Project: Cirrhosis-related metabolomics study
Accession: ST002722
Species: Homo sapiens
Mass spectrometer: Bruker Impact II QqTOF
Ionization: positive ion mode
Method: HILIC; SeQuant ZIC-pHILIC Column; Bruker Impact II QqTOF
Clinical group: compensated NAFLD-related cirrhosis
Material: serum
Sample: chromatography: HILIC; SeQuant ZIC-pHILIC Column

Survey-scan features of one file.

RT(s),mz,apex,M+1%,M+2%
1517,172.996,5.3e2,-,-
1518,132.107,4.4e2,-,-
1519,201.067,9.0e2,-,-
1519,73.068,6.8e2,-,-
1519,219.078,6.7e2,-,-
1520,315.240,8.7e2,-,-
1521,128.076,7.8e2,-,-
1522,217.044,6.8e2,-,-
1526,125.076,6.4e2,-,-
1527,219.078,5.3e2,-,-
1528,132.107,6.5e2,-,-
1529,73.069,5.1e2,-,-
1530,217.045,7.1e2,-,-
1531,203.082,1.0e3,-,-
1533,175.033,6.8e2,-,-
1534,305.975,6.1e2,-,-
1535,163.024,7.6e2,-,-
1537,173.991,6.8e2,-,-
1540,201.103,6.6e2,-,-
1540,219.077,6.6e2,-,-
1541,143.024,5.1e2,-,-
1543,217.045,6.4e2,-,-
1543,159.002,5.7e2,-,-
1543,177.013,5.2e2,-,-
1544,221.091,9.4e2,-,-
1545,126.060,4.5e2,-,-
1546,81.035,9.0e2,-,-
1546,128.075,6.2e2,-,-
1546,219.075,3.7e2,-,-
1547,177.014,5.7e2,-,-
1549,219.079,5.4e2,-,-
1550,329.218,6.9e2,-,-
1550,305.973,4.4e2,-,-
1550,161.072,5.3e2,-,-
1550,173.990,4.7e2,-,-
1550,201.102,5.6e2,-,-
1552,132.107,5.9e2,-,-
1552,116.075,4.6e2,-,-
1552,217.044,6.4e2,-,-
1552,143.025,4.8e2,-,-
1552,172.996,5.7e2,-,-
1553,128.076,5.9e2,-,-
1554,175.033,5.5e2,-,-
1555,82.030,7.7e2,-,-
1555,161.035,5.9e2,-,-
1555,161.072,5.3e2,-,-
1555,119.024,4.6e2,-,-
1557,201.103,6.8e2,-,-
1557,126.059,4.4e2,-,-
1561,221.093,1.4e3,-,-
1561,132.107,7.6e2,-,-
1561,125.076,5.2e2,-,-
1562,159.001,6.9e2,-,-
1563,219.077,7.8e2,-,-
1564,143.024,6.0e2,-,-
1565,329.216,4.9e2,-,-
1565,217.045,5.3e2,-,-
1565,203.065,4.5e2,-,-
1566,305.973,4.5e2,-,-
1567,73.068,5.6e2,-,-
1568,163.024,6.1e2,-,-
1568,175.034,5.8e2,-,-
1570,161.072,7.3e2,-,-
1571,217.044,5.3e2,-,-
1571,104.997,7.6e2,-,-
1572,161.036,7.0e2,-,-
1572,172.995,4.6e2,-,-
1572,219.077,8.8e2,-,-
1572,128.076,6.9e2,-,-
1572,99.000,4.1e2,-,-
1573,132.107,3.8e2,-,-
1574,173.991,5.5e2,-,-
1577,315.238,1.2e3,-,-
1578,125.076,6.0e2,-,-
1578,161.036,6.7e2,-,-
1581,173.991,6.5e2,-,-
1581,161.071,6.3e2,-,-
1582,217.044,5.1e2,-,-
1582,163.024,6.4e2,-,-
1583,201.066,1.1e3,-,-
1583,86.100,4.8e2,-,-
1585,305.973,4.1e2,-,-
1586,159.002,4.7e2,-,-
1587,175.034,6.1e2,-,-
1588,132.107,6.9e2,-,-
1588,177.067,5.8e2,-,-
1589,128.076,6.5e2,-,-
1589,73.068,4.4e2,-,-
1590,203.082,1.4e3,-,-
1591,157.023,8.5e2,-,-
1591,217.045,5.2e2,-,-
1591,177.014,5.2e2,-,-
1591,159.002,5.8e2,-,-
1593,98.980,1.5e3,-,-
1593,161.035,8.3e2,-,-
1593,143.024,5.4e2,-,-
1593,82.030,8.0e2,-,-
1594,329.219,5.3e2,-,-
1594,161.071,6.5e2,-,-
1594,159.056,1.4e3,-,-
